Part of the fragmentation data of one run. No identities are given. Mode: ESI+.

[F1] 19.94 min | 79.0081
mz[61.011] = 34.20
mz[62.019] = 8.42
mz[62.990] = 3.61
mz[63.998] = 100.00

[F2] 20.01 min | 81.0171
mz[63.007] = 21.30
mz[64.014] = 4.94
mz[64.986] = 2.22
mz[65.994] = 59.77
mz[81.017] = 100.00

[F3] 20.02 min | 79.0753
mz[61.011] = 34.50
mz[62.019] = 8.42
mz[62.990] = 3.68
mz[63.998] = 100.00

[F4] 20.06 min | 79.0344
mz[61.011] = 33.82
mz[62.019] = 8.42
mz[62.990] = 3.57
mz[63.998] = 100.00

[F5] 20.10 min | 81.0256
mz[63.007] = 36.46
mz[64.014] = 8.54
mz[64.986] = 3.46
mz[65.994] = 100.00

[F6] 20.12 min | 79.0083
mz[61.011] = 33.72
mz[62.019] = 8.52
mz[62.990] = 3.62
mz[63.998] = 100.00

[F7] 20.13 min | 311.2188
mz[69.070] = 2.39
mz[83.086] = 2.72
mz[95.086] = 5.89
mz[109.102] = 3.67
mz[119.086] = 2.16
mz[124.938] = 35.62
mz[135.117] = 2.29
mz[142.948] = 98.00
mz[185.133] = 2.83
mz[227.042] = 43.90
mz[251.180] = 3.76
mz[255.139] = 3.25
mz[265.195] = 5.04
mz[267.171] = 3.85
mz[283.207] = 4.55
mz[293.190] = 5.54
mz[293.226] = 3.25
mz[311.220] = 100.00

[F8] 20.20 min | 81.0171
mz[63.007] = 20.98
mz[64.014] = 5.35
mz[64.986] = 2.10
mz[65.994] = 59.96
mz[81.017] = 100.00

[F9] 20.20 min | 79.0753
mz[61.011] = 34.36
mz[62.019] = 8.58
mz[62.990] = 3.64
mz[63.998] = 100.00

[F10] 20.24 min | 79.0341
mz[61.011] = 34.12
mz[62.019] = 8.10
mz[62.990] = 3.67
mz[63.998] = 100.00

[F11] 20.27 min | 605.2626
mz[85.101] = 0.55
mz[89.060] = 2.10
mz[133.086] = 1.03
mz[155.068] = 0.62
mz[199.095] = 0.71
mz[287.147] = 0.82
mz[305.107] = 0.82
mz[306.110] = 0.79
mz[493.138] = 0.72
mz[569.382] = 0.57
mz[576.386] = 0.69
mz[605.263] = 100.00

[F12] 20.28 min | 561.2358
mz[89.060] = 0.78
mz[155.068] = 0.67
mz[171.063] = 0.61
mz[449.111] = 1.25
mz[524.845] = 0.68
mz[525.351] = 17.60
mz[525.853] = 1.69
mz[561.237] = 100.00

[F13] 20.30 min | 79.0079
mz[61.011] = 34.35
mz[62.019] = 8.59
mz[62.990] = 3.81
mz[63.998] = 100.00

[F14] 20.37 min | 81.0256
mz[63.007] = 35.46
mz[64.014] = 9.15
mz[64.986] = 3.71
mz[65.994] = 100.00

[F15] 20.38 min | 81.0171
mz[63.007] = 21.40
mz[64.014] = 5.22
mz[64.986] = 2.21
mz[65.994] = 59.28
mz[81.017] = 100.00

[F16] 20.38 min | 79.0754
mz[61.011] = 34.89
mz[62.019] = 8.32
mz[62.990] = 3.56
mz[63.998] = 100.00

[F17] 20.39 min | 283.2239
mz[57.070] = 4.01
mz[69.070] = 4.21
mz[83.086] = 4.93
mz[95.086] = 4.85
mz[97.101] = 4.10
mz[109.101] = 5.37
mz[143.086] = 4.06
mz[149.133] = 3.80
mz[173.133] = 3.33
mz[195.117] = 3.23
mz[223.076] = 3.60
mz[223.149] = 5.37
mz[237.165] = 4.90
mz[251.181] = 6.63
mz[265.122] = 4.27
mz[265.159] = 4.20
mz[265.195] = 6.99
mz[283.225] = 100.00

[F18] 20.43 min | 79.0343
mz[61.011] = 33.91
mz[62.019] = 8.15
mz[62.990] = 3.61
mz[63.998] = 100.00

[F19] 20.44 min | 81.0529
mz[63.007] = 35.92
mz[64.014] = 8.46
mz[64.986] = 3.55
mz[65.994] = 100.00
mz[81.053] = 17.01

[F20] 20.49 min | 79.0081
mz[61.011] = 33.79
mz[62.019] = 8.11
mz[62.990] = 3.71
mz[63.998] = 100.00

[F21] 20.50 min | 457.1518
mz[73.029] = 0.74
mz[95.086] = 0.57
mz[345.027] = 2.13
mz[399.307] = 0.65
mz[439.320] = 0.55
mz[457.152] = 100.00

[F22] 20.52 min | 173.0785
mz[111.044] = 3.12
mz[116.966] = 5.49
mz[130.982] = 9.15
mz[131.086] = 5.12
mz[144.998] = 11.53
mz[145.101] = 2.79
mz[155.070] = 2.85
mz[156.998] = 6.06
mz[159.013] = 100.00
mz[173.079] = 64.94

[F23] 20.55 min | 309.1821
mz[69.070] = 4.23
mz[71.036] = 4.05
mz[75.050] = 4.18
mz[81.070] = 4.76
mz[82.989] = 3.95
mz[91.055] = 13.12
mz[105.070] = 13.51
mz[108.949] = 4.10
mz[109.101] = 5.22
mz[120.015] = 3.95
mz[131.086] = 11.35
mz[135.117] = 5.65
mz[145.102] = 13.42
mz[259.242] = 5.17
mz[263.181] = 4.17
mz[291.176] = 5.38
mz[291.211] = 6.49
mz[309.184] = 100.00

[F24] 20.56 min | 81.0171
mz[63.007] = 21.88
mz[64.014] = 5.27
mz[64.986] = 2.31
mz[65.994] = 60.55
mz[81.017] = 100.00

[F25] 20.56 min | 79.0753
mz[61.011] = 34.49
mz[62.019] = 8.33
mz[62.990] = 3.53
mz[63.998] = 100.00

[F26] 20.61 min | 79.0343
mz[61.011] = 34.73
mz[62.019] = 8.34
mz[62.990] = 3.79
mz[63.998] = 100.00

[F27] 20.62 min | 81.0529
mz[63.007] = 36.07
mz[64.014] = 8.68
mz[64.986] = 3.70
mz[65.994] = 100.00
mz[81.053] = 24.26

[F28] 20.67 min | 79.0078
mz[61.011] = 34.00
mz[62.019] = 8.40
mz[62.990] = 3.26
mz[63.998] = 100.00

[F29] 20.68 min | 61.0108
mz[61.011] = 52.83
mz[61.040] = 3.91
mz[61.065] = 100.00
mz[61.087] = 0.93

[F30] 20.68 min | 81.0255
mz[63.007] = 36.24
mz[64.014] = 8.31
mz[64.986] = 3.26
mz[65.994] = 100.00

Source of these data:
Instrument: Q Exactive HF
Extract: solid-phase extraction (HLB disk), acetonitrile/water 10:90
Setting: river, Luxembourg monitoring
Material: river surface water
Method: LC-HRMS Q Exactive HF, positive mode
Dataset: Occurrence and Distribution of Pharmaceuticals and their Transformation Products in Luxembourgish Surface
